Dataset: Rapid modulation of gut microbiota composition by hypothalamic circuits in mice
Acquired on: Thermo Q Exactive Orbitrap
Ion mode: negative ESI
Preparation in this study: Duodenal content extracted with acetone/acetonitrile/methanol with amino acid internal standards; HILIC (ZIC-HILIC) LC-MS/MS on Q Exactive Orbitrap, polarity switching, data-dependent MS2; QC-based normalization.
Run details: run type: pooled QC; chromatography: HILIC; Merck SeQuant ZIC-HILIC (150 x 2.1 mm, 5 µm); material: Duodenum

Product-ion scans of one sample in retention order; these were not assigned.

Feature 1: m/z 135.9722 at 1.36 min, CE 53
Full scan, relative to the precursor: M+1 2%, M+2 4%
mass/charge | RelativeIntensity %
--- | ---
135.9723 | 100
80.9656 | 48
79.9578 | 6
105.9616 | 5
91.9913 | 2
63.9670 | 2

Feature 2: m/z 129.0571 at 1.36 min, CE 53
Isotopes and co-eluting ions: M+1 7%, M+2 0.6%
mass/charge | RelativeIntensity %
--- | ---
124.0582 | 100
105.4101 | 92
87.0592 | 90
63.1328 | 83
101.0504 | 83
70.4875 | 74
82.7823 | 73
52.0937 | 72
64.1046 | 72
53.5814 | 71
62.3823 | 70

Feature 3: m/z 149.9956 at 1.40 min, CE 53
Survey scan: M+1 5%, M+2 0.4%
mass/charge | RelativeIntensity %
--- | ---
149.9958 | 100
106.0059 | 48
95.5043 | 15
134.4968 | 14
60.1199 | 13
52.6186 | 11

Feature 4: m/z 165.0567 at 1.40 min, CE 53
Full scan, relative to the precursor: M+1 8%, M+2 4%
mass/charge | RelativeIntensity %
--- | ---
72.9935 | 100
91.9901 | 100
147.0459 | 90
119.0516 | 73
165.0572 | 49
142.0543 | 42
140.1720 | 40

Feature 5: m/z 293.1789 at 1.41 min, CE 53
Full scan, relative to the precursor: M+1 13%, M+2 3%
mass/charge | RelativeIntensity %
--- | ---
96.9611 | 100
79.9577 | 28
293.1792 | 15
95.9533 | 6

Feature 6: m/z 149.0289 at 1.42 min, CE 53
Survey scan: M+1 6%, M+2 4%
mass/charge | RelativeIntensity %
--- | ---
103.0409 | 100
149.0288 | 64
91.9931 | 53
112.0442 | 49

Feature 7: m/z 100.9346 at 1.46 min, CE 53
mass/charge | RelativeIntensity %
--- | ---
91.9934 | 100
91.9877 | 61
100.9352 | 52

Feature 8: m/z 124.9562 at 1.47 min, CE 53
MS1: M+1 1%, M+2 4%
mass/charge | RelativeIntensity %
--- | ---
96.9611 | 100
79.9577 | 10
124.9564 | 3

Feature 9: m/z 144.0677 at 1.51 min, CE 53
mass/charge | RelativeIntensity %
--- | ---
74.0252 | 100
91.9907 | 79
115.9220 | 54
51.9331 | 40
113.8685 | 39
53.9400 | 30

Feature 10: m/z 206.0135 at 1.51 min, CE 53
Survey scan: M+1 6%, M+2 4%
mass/charge | RelativeIntensity %
--- | ---
80.9657 | 100

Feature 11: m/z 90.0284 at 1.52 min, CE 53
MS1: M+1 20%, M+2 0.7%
mass/charge | RelativeIntensity %
--- | ---
90.0286 | 100
72.0175 | 3
88.0127 | 2

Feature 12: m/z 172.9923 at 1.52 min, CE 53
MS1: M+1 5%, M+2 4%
mass/charge | RelativeIntensity %
--- | ---
93.0355 | 100
172.9925 | 13
79.9578 | 11
65.0397 | 3

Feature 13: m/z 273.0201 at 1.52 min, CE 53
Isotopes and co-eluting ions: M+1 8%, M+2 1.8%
mass/charge | RelativeIntensity %
--- | ---
68.9958 | 100
89.0252 | 36
112.9871 | 26
182.9896 | 5

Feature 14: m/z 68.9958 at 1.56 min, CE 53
mass/charge | RelativeIntensity %
--- | ---
64.9083 | 100
58.9516 | 91
58.8496 | 88
51.4927 | 84
62.5438 | 83
65.4570 | 83
52.4220 | 82
51.5333 | 82
54.8413 | 80
56.2461 | 80
66.3865 | 79
67.0544 | 78
56.0060 | 78
66.4336 | 77
61.2838 | 77
62.7843 | 77
64.9889 | 76
58.9827 | 73
58.9901 | 71
59.0661 | 71

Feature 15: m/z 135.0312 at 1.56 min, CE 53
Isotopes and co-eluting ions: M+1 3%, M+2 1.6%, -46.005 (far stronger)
mass/charge | RelativeIntensity %
--- | ---
89.0251 | 100

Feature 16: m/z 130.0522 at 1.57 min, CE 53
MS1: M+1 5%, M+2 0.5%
mass/charge | RelativeIntensity %
--- | ---
88.0411 | 100
130.0522 | 11
58.0298 | 11
89.0252 | 4
74.0251 | 2

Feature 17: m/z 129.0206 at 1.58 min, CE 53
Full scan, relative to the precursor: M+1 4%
mass/charge | RelativeIntensity %
--- | ---
85.0302 | 100
84.9438 | 33
129.0208 | 15
91.9938 | 4
61.9079 | 3

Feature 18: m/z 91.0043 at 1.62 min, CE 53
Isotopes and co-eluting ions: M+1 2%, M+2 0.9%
mass/charge | RelativeIntensity %
--- | ---
80.9615 | 100
85.0886 | 99
55.9333 | 98
73.9564 | 94
81.0172 | 93
70.9337 | 90
57.0219 | 88
73.9610 | 87
76.9838 | 87
80.1005 | 86
55.9718 | 84
87.8613 | 84
58.0107 | 83
82.8904 | 80
62.0922 | 79
71.0732 | 75
54.0813 | 74

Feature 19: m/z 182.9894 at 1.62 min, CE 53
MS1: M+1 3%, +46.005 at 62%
mass/charge | RelativeIntensity %
--- | ---
68.9958 | 100
112.9871 | 27

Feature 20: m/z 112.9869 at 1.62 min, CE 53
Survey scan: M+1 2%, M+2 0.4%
mass/charge | RelativeIntensity %
--- | ---
68.9958 | 100
112.9872 | 4

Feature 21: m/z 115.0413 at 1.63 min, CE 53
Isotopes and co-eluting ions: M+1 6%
mass/charge | RelativeIntensity %
--- | ---
68.9961 | 100
91.9922 | 99
115.0414 | 99
80.0082 | 32

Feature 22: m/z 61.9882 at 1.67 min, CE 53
mass/charge | RelativeIntensity %
--- | ---
61.9884 | 100

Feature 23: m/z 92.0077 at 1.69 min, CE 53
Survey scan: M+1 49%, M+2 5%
mass/charge | RelativeIntensity %
--- | ---
72.5207 | 100
70.1167 | 86

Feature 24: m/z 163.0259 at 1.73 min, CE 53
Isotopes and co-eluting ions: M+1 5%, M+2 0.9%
mass/charge | RelativeIntensity %
--- | ---
118.9939 | 100
91.9907 | 57
136.8880 | 32
114.9128 | 29
78.0255 | 27
52.9202 | 25

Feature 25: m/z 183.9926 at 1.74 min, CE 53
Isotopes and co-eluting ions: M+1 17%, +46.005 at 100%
mass/charge | RelativeIntensity %
--- | ---
68.9958 | 100
69.9993 | 42
113.9903 | 20
91.9898 | 15
112.9871 | 12
131.1514 | 4
56.9772 | 4
62.9623 | 4
55.9164 | 4
63.0192 | 4

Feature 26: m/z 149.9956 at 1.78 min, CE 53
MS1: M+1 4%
mass/charge | RelativeIntensity %
--- | ---
149.9957 | 100
106.0060 | 63
91.9909 | 16
102.0961 | 13
64.0015 | 12
69.9050 | 12

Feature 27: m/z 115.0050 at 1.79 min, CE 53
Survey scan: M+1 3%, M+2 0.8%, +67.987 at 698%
mass/charge | RelativeIntensity %
--- | ---
71.0140 | 100
115.0052 | 11
68.9959 | 3
91.9895 | 2

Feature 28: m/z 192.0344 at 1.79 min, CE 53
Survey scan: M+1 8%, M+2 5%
mass/charge | RelativeIntensity %
--- | ---
80.9658 | 100
114.0574 | 62
172.0009 | 17
192.0334 | 17
72.9523 | 16

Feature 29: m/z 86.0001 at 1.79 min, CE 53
mass/charge | RelativeIntensity %
--- | ---
86.0002 | 100
51.9144 | 4
78.0856 | 4
64.0034 | 4
67.0888 | 4

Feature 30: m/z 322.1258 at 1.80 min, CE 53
mass/charge | RelativeIntensity %
--- | ---
61.9883 | 100
121.0310 | 41
122.0344 | 34
79.9577 | 31
120.0550 | 29
119.0516 | 26
93.0354 | 18
94.0389 | 10
242.0916 | 7
143.1207 | 7
136.0503 | 6
135.0472 | 5
130.0891 | 4
65.0399 | 4
92.0594 | 4
91.9886 | 4
91.0563 | 4
259.1306 | 3
67.0192 | 3
80.9656 | 2
229.1200 | 2
66.0431 | 2

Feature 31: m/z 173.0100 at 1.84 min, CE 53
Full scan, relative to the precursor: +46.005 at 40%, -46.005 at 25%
mass/charge | RelativeIntensity %
--- | ---
112.9891 | 100
157.9519 | 63
71.0144 | 61
91.9916 | 58
93.0358 | 56
72.9807 | 54
71.0862 | 46
53.0365 | 44

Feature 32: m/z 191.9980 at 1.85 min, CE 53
mass/charge | RelativeIntensity %
--- | ---
80.9656 | 100
91.9908 | 13
114.0573 | 7
92.9992 | 3
143.1893 | 3
79.1021 | 3
102.9481 | 3
176.2196 | 3

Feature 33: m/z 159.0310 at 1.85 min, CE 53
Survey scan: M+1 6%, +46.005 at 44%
mass/charge | RelativeIntensity %
--- | ---
85.0302 | 100
68.9958 | 71
91.9904 | 71
59.0140 | 54
154.1396 | 51
115.0419 | 50
152.8194 | 49
54.0616 | 44
69.0397 | 42

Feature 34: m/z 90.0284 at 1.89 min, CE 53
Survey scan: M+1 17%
mass/charge | RelativeIntensity %
--- | ---
90.0285 | 100
51.0123 | 3
68.7879 | 3
72.0175 | 3
78.5135 | 2
61.2042 | 2

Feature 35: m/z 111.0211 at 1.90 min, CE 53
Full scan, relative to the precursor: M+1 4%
mass/charge | RelativeIntensity %
--- | ---
111.0215 | 100
79.9578 | 2
68.0143 | 1
91.9897 | 1
86.9111 | 1
67.0299 | 1

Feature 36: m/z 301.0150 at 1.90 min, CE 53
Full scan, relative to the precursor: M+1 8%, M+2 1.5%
mass/charge | RelativeIntensity %
--- | ---
73.0297 | 100
117.0208 | 69
68.9958 | 14
99.0098 | 9
78.9594 | 3

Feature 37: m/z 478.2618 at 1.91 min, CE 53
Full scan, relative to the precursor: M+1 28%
mass/charge | RelativeIntensity %
--- | ---
79.9578 | 100
478.2636 | 84
80.9657 | 14
106.9822 | 10
124.0088 | 5

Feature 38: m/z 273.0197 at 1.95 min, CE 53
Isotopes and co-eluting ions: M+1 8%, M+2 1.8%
mass/charge | RelativeIntensity %
--- | ---
68.9959 | 100
89.0252 | 27
112.9870 | 21
182.9895 | 4

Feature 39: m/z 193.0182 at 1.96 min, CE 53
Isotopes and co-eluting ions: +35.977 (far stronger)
mass/charge | RelativeIntensity %
--- | ---
80.9657 | 100
79.9579 | 14
193.0184 | 13
91.9932 | 8
91.9878 | 5

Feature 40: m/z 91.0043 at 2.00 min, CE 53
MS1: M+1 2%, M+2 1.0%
mass/charge | RelativeIntensity %
--- | ---
72.5391 | 100
82.3964 | 88
74.1741 | 86
50.6280 | 76
